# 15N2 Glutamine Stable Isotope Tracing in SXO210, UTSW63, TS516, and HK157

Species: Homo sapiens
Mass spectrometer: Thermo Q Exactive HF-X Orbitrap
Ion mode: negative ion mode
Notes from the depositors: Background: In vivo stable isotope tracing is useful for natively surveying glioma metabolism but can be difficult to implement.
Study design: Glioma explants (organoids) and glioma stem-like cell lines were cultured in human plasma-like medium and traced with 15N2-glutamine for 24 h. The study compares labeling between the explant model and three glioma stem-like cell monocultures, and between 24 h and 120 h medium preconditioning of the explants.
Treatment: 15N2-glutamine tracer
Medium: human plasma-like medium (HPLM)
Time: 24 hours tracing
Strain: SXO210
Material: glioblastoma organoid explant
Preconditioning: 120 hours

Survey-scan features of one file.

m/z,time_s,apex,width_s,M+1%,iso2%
473.283,68,3.0e6,9,29,-
309.175,68,2.8e6,8,-,-
89.043,68,2.2e6,20,-,-
821.537,68,2.0e6,7,50,-
769.504,68,1.9e6,8,51,-
139.938,68,1.8e6,66,-,-
353.201,68,1.7e6,8,16,36
279.164,68,1.4e6,7,-,-
239.060,68,1.4e6,15,-,-
745.504,68,1.4e6,7,-,-
164.061,68,1.3e6,11,-,-
284.260,68,1.3e6,12,-,-
817.504,68,1.3e6,7,80,-
337.206,68,1.2e6,7,-,-
435.958,68,1.2e6,8,-,-
321.211,68,1.1e6,8,-,-
336.328,68,1.1e6,9,-,-
548.319,68,1.1e6,8,-,-
326.270,68,1.0e6,5,-,-
297.153,69,2.2e7,8,15,4
137.941,69,1.4e7,7,-,-
76.970,69,6.3e6,7,-,-
307.264,69,5.6e6,15,-,-
771.520,69,3.2e6,7,-,-
309.280,69,3.2e6,12,21,-
797.536,69,2.2e6,8,52,-
283.177,69,1.3e6,8,-,-
168.989,69,1.2e6,14,-,-
793.504,69,1.2e6,7,70,-
105.960,70,5.6e6,11,-,-
73.030,70,1.4e6,112,-,-
283.264,71,1.5e8,15,19,2
281.249,71,1.2e8,15,19,-
303.233,71,6.9e7,16,21,2
279.233,71,2.7e7,16,18,5
236.096,71,5.8e6,11,-,-
775.550,71,3.5e6,19,-,-
269.249,71,3.2e6,16,23,-
842.557,71,1.2e6,18,74,-
346.033,71,1.1e6,14,-,-
255.233,72,1.8e8,14,17,1
253.218,72,1.6e7,16,15,10
241.218,72,4.1e6,17,17,-
297.244,72,2.5e6,16,20,-
772.529,72,2.4e6,22,-,-
114.936,72,1.8e6,15,-,-
779.581,72,1.6e6,23,-,-
249.153,72,1.4e6,11,-,-
790.540,72,1.4e6,23,-,-
308.268,72,1.1e6,14,-,-
239.129,72,1.1e6,14,-,-
227.202,73,1.4e7,7,15,-
277.217,73,3.7e6,16,21,6
750.546,74,2.2e7,25,48,-
748.530,74,1.0e7,24,49,-
774.545,74,5.5e6,25,-,-
301.218,74,3.1e6,17,22,-
776.562,74,3.1e6,25,54,-
699.498,74,1.4e6,25,56,-
225.198,74,1.3e6,12,-,-
165.019,76,3.4e7,7,-,-
820.573,76,5.6e6,26,44,-
767.544,76,3.7e6,24,25,-
764.525,76,3.3e6,23,-,-
778.578,76,2.8e6,26,-,-
746.514,76,2.3e6,22,-,-
460.764,76,1.5e6,17,48,-
724.531,76,1.4e6,23,46,-
267.233,76,1.3e6,15,-,-
236.105,76,1.3e6,5,-,-
794.551,76,1.2e6,26,42,-
846.588,76,1.1e6,26,-,-
225.186,77,6.6e6,16,17,-
269.212,77,2.2e6,18,18,-
255.226,77,1.4e6,12,-,-
255.157,77,1.3e6,14,17,-
722.514,78,4.4e6,24,44,-
819.596,78,2.7e6,25,-,-
213.186,78,1.6e6,18,-,-
299.202,78,1.6e6,18,31,-
738.509,78,1.5e6,22,-,-
236.106,78,1.3e6,16,-,-
816.577,78,1.2e6,22,-,-
766.541,79,7.2e6,25,-,-
742.541,79,1.8e6,26,-,-
269.140,79,1.2e6,17,21,-
137.941,80,1.3e7,79,-,-
283.256,82,1.3e6,11,-,-
199.170,83,9.6e6,10,-,-
752.560,83,3.1e6,24,59,-
716.525,83,1.9e6,19,45,-
765.529,83,1.5e6,24,-,-
726.546,83,1.3e6,22,-,-
744.557,83,1.3e6,28,53,-
818.593,85,5.1e6,26,-,-
297.148,85,5.0e6,14,18,-
293.176,85,4.6e6,17,18,-
555.273,85,1.5e6,24,-,-
531.273,85,1.4e6,22,-,-
241.181,85,1.3e6,12,15,-
533.289,85,1.1e6,25,34,-
114.936,86,1.6e6,14,-,-
271.228,86,1.2e6,27,16,-
185.155,86,1.2e6,16,16,-
509.289,87,6.3e6,22,-,-
296.036,87,1.8e6,11,-,-
507.273,87,1.7e6,24,30,-
94.981,89,3.5e7,11,-,-
171.139,89,6.1e6,15,-,-
510.292,91,1.8e6,20,16,-
215.165,91,1.6e6,12,-,-
249.032,96,1.2e6,11,-,-
165.019,97,3.1e7,25,-,-
157.123,97,1.4e7,12,7,-
114.936,97,1.7e6,6,-,-
138.020,97,1.6e6,12,-,-
871.572,97,1.2e6,18,58,18
885.551,98,2.7e7,18,-,-
883.536,98,2.7e6,17,50,-
909.552,98,1.7e6,18,65,-
858.524,98,1.2e6,17,-,-
94.981,100,3.4e7,9,-,-
913.583,100,1.6e6,15,59,20
886.555,102,1.4e7,18,76,-
857.520,102,2.3e6,16,-,-
100.946,102,2.3e6,10,-,-
911.567,102,1.6e6,18,55,-
221.082,103,1.6e7,5,-,-
864.571,103,2.3e6,22,-,-
98.949,104,8.3e6,11,-,-
135.945,105,2.9e7,30,-,-
838.562,105,1.2e7,23,50,18
861.551,105,5.1e6,17,60,-
163.062,105,4.6e6,16,-,-
114.936,105,1.5e6,6,-,-
833.520,105,1.3e6,18,-,-
788.546,106,3.4e7,20,47,11
834.531,106,2.1e7,22,77,-
810.531,106,1.4e7,23,44,-
812.547,106,1.4e7,23,50,30
786.531,106,8.4e6,20,43,-
863.567,106,5.3e6,18,-,-
143.108,106,4.8e6,6,7,-
222.085,106,2.8e6,9,-,-
859.536,106,1.8e6,18,-,-
187.134,106,1.6e6,11,11,-
760.515,106,1.5e6,20,-,-
87.618,106,1.2e6,19,-,-
94.981,110,3.5e7,7,-,-
121.030,110,6.3e6,5,-,-
213.964,111,4.5e6,3,-,-
255.067,111,1.3e6,9,19,-
112.986,112,2.0e6,8,-,-
196.025,112,1.6e6,9,11,-
83.025,112,1.5e6,5,-,-
192.049,113,7.9e6,3,-,-
213.964,114,1.7e7,7,6,8
283.265,114,1.1e7,8,-,-
94.981,115,4.1e7,10,-,-
114.936,115,1.8e6,10,-,-
192.049,118,3.1e7,6,13,4
159.066,118,1.1e6,11,-,-
207.012,119,1.5e7,3,-,-
246.040,119,2.9e6,8,8,-
192.049,120,3.6e7,5,11,4
333.092,120,2.4e7,11,17,3
289.102,120,7.4e6,11,14,5
185.028,120,4.1e6,12,-,-
114.936,120,2.6e6,11,-,-
116.935,120,1.2e6,32,-,-
171.103,121,2.5e6,19,13,-
129.092,121,1.2e6,9,-,-
207.012,122,4.2e7,7,11,4
145.087,123,1.8e6,9,-,-
129.056,125,1.6e7,12,5,-
135.971,125,2.2e6,8,-,-
180.034,125,1.2e6,12,-,-
159.103,127,1.3e6,9,-,-
199.007,127,1.2e6,9,-,-
179.038,128,1.9e6,11,-,-
94.981,129,4.4e7,9,-,-
137.024,129,1.6e6,11,8,-
242.176,130,6.0e6,3,-,-
114.936,130,2.3e6,11,-,-
277.123,130,1.9e6,18,-,-
463.265,132,2.5e6,19,57,-
253.218,132,1.2e6,26,18,-
255.233,133,1.3e7,17,-,-
171.012,133,2.5e6,3,12,7
227.202,133,1.5e6,18,-,-
443.172,133,1.3e6,15,43,-
435.252,133,1.1e6,17,26,-
94.981,135,4.4e7,7,-,-
242.176,135,3.1e7,8,13,1
248.080,135,1.3e7,11,26,-
115.076,135,4.4e6,8,6,-
249.078,135,1.3e6,10,31,-
225.186,135,1.0e6,12,15,-
171.012,136,4.1e6,7,7,4
255.088,136,1.8e6,12,-,-
464.315,137,7.3e6,14,24,4
165.056,137,3.2e6,8,10,-
554.347,137,2.5e6,15,28,7
500.279,137,2.4e6,11,25,-
556.327,137,1.7e6,14,26,-
241.072,137,1.7e6,9,25,-
283.265,138,9.4e6,27,-,-
480.310,138,8.1e6,11,25,3
462.300,138,3.3e6,12,26,-
478.294,138,3.2e6,10,25,-
436.284,138,2.0e6,10,27,-
409.237,138,1.6e6,15,23,-
121.041,139,6.0e6,6,6,-
452.279,139,1.6e6,9,23,-
87.009,139,1.2e6,154,-,-
101.061,140,4.7e6,22,-,-
163.062,141,5.0e6,5,-,-
114.936,145,1.7e6,13,-,-
163.062,146,5.1e6,5,-,-
119.035,146,2.4e6,7,-,-
94.981,147,5.2e7,8,-,-
166.054,148,4.5e6,14,-,-
94.981,149,4.7e7,5,-,-
163.062,152,4.6e6,23,-,-
94.981,153,5.1e7,6,-,-
141.017,153,2.6e6,47,-,-
94.981,155,4.9e7,7,-,-
166.054,155,4.8e6,7,-,-
114.936,155,1.5e6,5,-,-
255.233,156,8.6e6,10,-,-
94.981,160,5.3e7,13,-,-
283.265,168,7.2e6,9,-,-
101.061,168,4.5e6,27,-,-
228.161,168,1.1e6,16,-,-
155.002,169,1.1e7,131,-,-
76.970,172,8.7e6,8,-,-
283.265,174,7.5e6,11,-,-
94.981,176,5.8e7,15,-,-
165.019,176,2.3e7,19,-,-
137.941,176,9.4e6,64,-,-
76.970,176,9.0e6,17,-,-
163.062,176,4.8e6,36,-,-
95.980,176,2.7e6,84,-,-
114.936,176,2.0e6,22,-,-
101.061,178,4.3e6,7,-,-
96.977,179,1.7e6,15,-,-
94.981,180,5.7e7,5,-,-
135.945,180,2.4e7,14,-,-
121.030,180,5.9e6,42,-,-
241.085,180,3.0e6,33,10,-
167.020,181,1.2e6,163,-,-
114.936,183,1.9e6,8,-,-
101.061,187,4.3e6,8,-,-
115.040,188,3.0e6,11,-,-
94.981,189,5.8e7,11,-,-
165.019,189,2.0e7,6,-,-
248.080,189,9.4e6,38,23,-
283.265,189,8.1e6,10,-,-
114.936,189,1.9e6,7,-,-
255.233,190,1.0e7,42,-,-
95.980,190,2.8e6,13,-,-
96.977,190,1.6e6,19,-,-
131.071,190,1.0e6,32,9,-
165.019,194,1.9e7,5,-,-
283.264,194,8.3e6,39,-,-
241.072,194,2.4e6,23,-,-
101.061,195,4.7e6,24,-,-
114.936,195,1.8e6,6,-,-
94.981,196,5.2e7,10,-,-
135.945,197,2.1e7,18,-,-
165.019,197,1.9e7,16,-,-
76.970,197,8.5e6,16,-,-
172.958,198,3.3e6,73,-,-
452.229,198,2.4e6,56,-,-
119.035,199,2.1e6,5,-,-
166.054,203,6.5e6,58,-,-
95.980,203,2.1e6,9,-,-
94.981,206,4.7e7,8,0,-
353.049,206,6.4e6,37,22,2
114.936,206,1.7e6,11,-,-
451.226,207,8.1e6,56,-,-
111.020,211,1.3e7,5,4,-
76.970,212,7.4e6,27,-,-
111.020,214,1.3e7,13,4,1
112.017,214,2.5e6,18,4,-
255.233,215,8.7e6,10,-,-
165.019,217,1.8e7,8,-,-
137.941,217,8.0e6,18,-,-
166.054,217,7.0e6,9,-,-
163.062,217,4.4e6,9,-,-
94.981,218,4.7e7,18,-,-
101.061,219,4.7e6,15,-,-
165.019,222,2.0e7,16,-,-
114.936,222,2.0e6,22,-,-
255.233,225,8.9e6,9,-,-
163.062,225,4.2e6,10,-,-
255.233,231,8.1e6,7,-,-
283.265,231,5.8e6,6,-,-
94.981,236,1.3e7,5,1,-
73.030,240,1.6e6,65,-,-
101.061,245,4.7e6,12,-,-
114.936,245,1.0e6,17,-,-
192.067,245,1.0e6,10,10,-
121.030,246,5.6e6,8,-,-
73.030,246,1.6e6,12,-,-
121.030,249,6.1e6,10,-,-
101.061,250,4.7e6,9,-,-
166.054,250,3.0e6,12,-,-
126.017,250,1.4e6,269,-,-
133.992,252,1.4e6,5,4,-
119.035,255,3.7e6,8,-,-
133.992,256,1.9e6,9,3,4
101.061,257,4.3e6,5,-,-
73.030,260,1.3e6,5,3,-
87.045,265,1.6e6,13,-,-
255.233,267,4.4e6,8,-,-
166.054,269,3.0e6,17,-,-
165.019,273,6.8e6,22,-,-
121.030,273,2.6e6,36,-,-
134.047,273,2.1e6,10,6,-
94.981,274,7.0e6,15,-,-
101.061,274,4.4e6,13,-,-
135.945,274,1.3e6,13,-,-
166.054,276,3.1e6,9,-,-
119.035,280,5.3e6,5,-,-
112.052,281,2.8e6,10,3,-
94.981,284,7.8e6,32,-,-
166.054,285,3.1e6,9,-,-
82.954,286,1.9e6,14,-,-
73.030,286,1.4e6,22,-,-
137.036,286,1.4e6,10,6,-
87.045,286,1.3e6,26,-,-
94.981,287,6.3e6,13,-,-
135.945,287,1.1e6,9,-,-
110.976,288,2.4e6,13,-,-
243.062,289,1.4e6,3,-,-
163.062,289,1.0e6,30,-,-
165.019,292,5.9e6,9,-,-
111.020,293,1.4e6,15,-,-
119.035,294,5.7e6,19,-,-
101.061,294,4.3e6,7,-,-
255.233,294,3.6e6,35,-,-
121.030,295,2.0e6,3,-,-
243.062,296,7.6e6,10,9,2
279.039,296,1.5e6,10,11,31
244.059,296,1.4e6,10,9,-
94.981,298,5.7e6,5,-,-
94.981,300,5.9e6,10,-,-
101.061,301,4.6e6,22,-,-
87.045,301,1.2e6,5,-,-
135.031,303,4.5e7,6,-,-
141.017,303,3.5e6,41,-,-
165.019,304,8.7e6,28,-,-
157.013,306,1.7e6,13,7,-
135.031,307,6.8e7,9,5,-
293.052,307,4.0e6,10,10,-
92.026,307,1.7e6,8,4,-
309.026,307,1.1e6,9,14,8
121.030,310,2.4e6,5,-,-
94.981,311,5.2e6,6,-,-
94.981,314,5.3e6,8,-,-
115.040,314,1.5e6,7,4,-
166.054,315,2.7e6,6,-,-
172.958,315,1.3e6,14,-,-
119.035,317,7.4e6,8,-,-
141.017,317,3.7e6,7,-,-
87.009,317,2.6e6,8,3,-
94.981,319,4.4e6,6,-,-
101.061,319,4.2e6,5,-,-
94.981,322,4.2e6,3,-,-
87.009,322,2.0e6,7,-,-
73.030,322,1.1e6,17,-,-
141.017,325,4.5e6,6,-,-
94.981,325,3.8e6,8,-,-
101.061,331,3.9e6,5,-,-
94.981,331,3.0e6,5,-,-
165.019,333,7.4e6,5,-,-
94.981,333,3.1e6,5,-,-
119.035,335,8.3e6,16,-,-
166.054,335,2.4e6,17,-,-
255.233,336,2.3e6,65,-,-
164.072,338,8.7e6,10,8,-
101.061,339,4.0e6,14,-,-
156.991,339,2.1e6,5,-,-
270.102,339,1.5e6,165,11,5
130.087,343,7.2e6,3,-,-
165.019,344,9.9e6,15,-,-
130.087,346,1.7e7,9,5,-
267.074,347,1.5e7,10,11,1
141.017,348,8.9e6,24,-,-
218.104,351,2.6e6,8,10,-
172.958,351,1.7e6,5,-,-
106.041,351,1.2e6,6,-,-
94.981,351,1.0e6,8,-,-
146.966,353,1.1e7,6,-,-
119.035,354,1.0e7,6,-,-
146.966,356,1.7e7,14,-,-
119.035,358,1.1e7,17,-,-
101.061,359,3.2e6,8,-,-
130.088,360,5.3e6,6,-,-
